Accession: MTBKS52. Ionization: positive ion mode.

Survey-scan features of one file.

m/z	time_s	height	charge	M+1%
129.948	1113	3.0e0	-	-
111.972	1114	1.7e1	-	-
236.948	1114	5.1e0	-	-
139.965	1114	3.6e1	-	-
131.968	1115	5.1e0	-	-
111.019	1115	4.1e0	-	-
193.922	1116	1.0e1	-	-
217.863	1116	5.1e0	-	-
246.869	1117	2.6e1	-	-
158.008	1117	8.1e0	-	-
338.858	1117	7.4e0	-	-
176.974	1117	4.1e0	-	-
117.939	1118	2.8e1	-	-
107.955	1118	1.8e1	-	-
512.826	1119	6.1e0	-	-
135.951	1120	2.4e1	-	-
137.968	1120	5.1e0	-	-
142.962	1120	2.8e1	-	-
179.066	1120	3.9e0	-	-
258.886	1121	3.5e1	-	-
471.802	1121	4.1e0	-	-
106.986	1121	2.0e0	-	-
186.958	1121	3.3e1	-	-
141.000	1122	5.1e0	-	-
115.982	1122	5.1e0	-	-
480.700	1122	3.0e0	-	-
175.051	1122	2.0e0	-	-
146.942	1123	1.7e1	-	-
100.930	1123	1.0e1	-	-
131.967	1123	4.1e0	-	-
129.037	1123	3.0e0	-	-
208.950	1123	3.0e0	-	-
248.855	1123	3.0e0	-	-
145.937	1123	3.9e1	-	-
186.963	1124	3.1e1	-	-
117.940	1125	2.5e1	-	-
159.969	1125	1.9e1	-	-
290.889	1125	3.0e0	-	-
133.934	1125	3.0e0	-	-
242.876	1125	5.1e0	-	-
391.279	1125	3.0e0	-	-
105.963	1125	3.0e0	-	-
135.946	1126	2.2e1	-	-
154.969	1126	9.1e0	-	-
117.936	1128	2.9e1	-	-
100.935	1128	1.2e1	-	-
106.996	1128	3.6e0	-	-
140.960	1129	6.2e0	-	-
131.931	1129	6.1e0	-	-
115.975	1129	7.1e0	-	-
142.967	1130	2.4e1	-	-
179.070	1130	5.1e0	-	-
143.961	1130	3.7e1	-	-
163.947	1132	1.3e1	1	15
262.867	1132	1.0e1	-	-
241.891	1133	7.1e0	-	-
139.967	1135	2.3e1	-	-
107.949	1135	9.5e0	-	-
117.939	1136	2.8e1	-	-
258.892	1137	2.5e1	-	-
102.091	1137	4.2e0	-	-
163.941	1138	1.4e1	-	-
141.889	1138	2.0e0	-	-
111.020	1138	2.1e0	-	-
140.966	1139	5.1e0	-	-
146.942	1140	1.6e1	-	-
138.975	1140	4.1e0	-	-
102.123	1140	2.0e0	-	-
102.093	1141	4.1e0	-	-
135.952	1142	2.5e1	-	-
151.954	1142	5.6e0	-	-
100.936	1143	1.1e1	-	-
101.973	1143	4.1e0	-	-
236.949	1143	4.1e0	-	-
263.869	1144	1.2e1	-	-
186.961	1145	2.9e1	-	-
391.254	1146	2.0e0	-	-
135.947	1147	3.0e1	-	-
182.974	1147	1.2e1	-	-
262.868	1147	1.0e1	-	-
102.094	1148	5.1e0	-	-
420.786	1148	5.1e0	-	-
105.958	1149	3.0e0	-	-
193.933	1150	6.1e0	-	-
146.939	1151	1.5e1	-	-
235.869	1152	5.1e0	-	-
139.023	1152	4.1e0	-	-
114.969	1153	1.5e1	-	-
112.962	1153	4.1e0	-	-
140.964	1154	3.2e0	-	-
149.952	1155	5.1e0	-	-
163.943	1155	1.6e1	-	-
186.958	1156	2.3e1	-	-
159.960	1157	9.0e0	-	-
244.891	1157	3.0e0	-	-
139.966	1158	1.4e1	-	-
241.896	1159	8.6e0	-	-
126.959	1159	2.0e0	-	-
142.969	1159	1.6e1	-	-
100.930	1159	6.6e0	-	-
111.033	1160	6.7e0	-	-
128.035	1160	6.1e0	-	-
101.974	1160	4.1e0	-	-
149.953	1160	3.0e0	-	-
258.889	1161	1.8e1	-	-
146.938	1162	1.0e1	-	-
125.977	1162	2.0e0	-	-
145.933	1162	3.3e1	-	-
118.944	1162	3.1e1	-	-
406.810	1162	2.0e0	-	-
106.991	1163	4.1e0	-	-
107.955	1163	1.5e1	-	-
179.069	1164	4.1e0	-	-
139.031	1165	4.1e0	-	-
258.884	1166	1.2e1	-	-
111.029	1167	3.0e0	-	-
108.963	1167	3.0e0	-	-
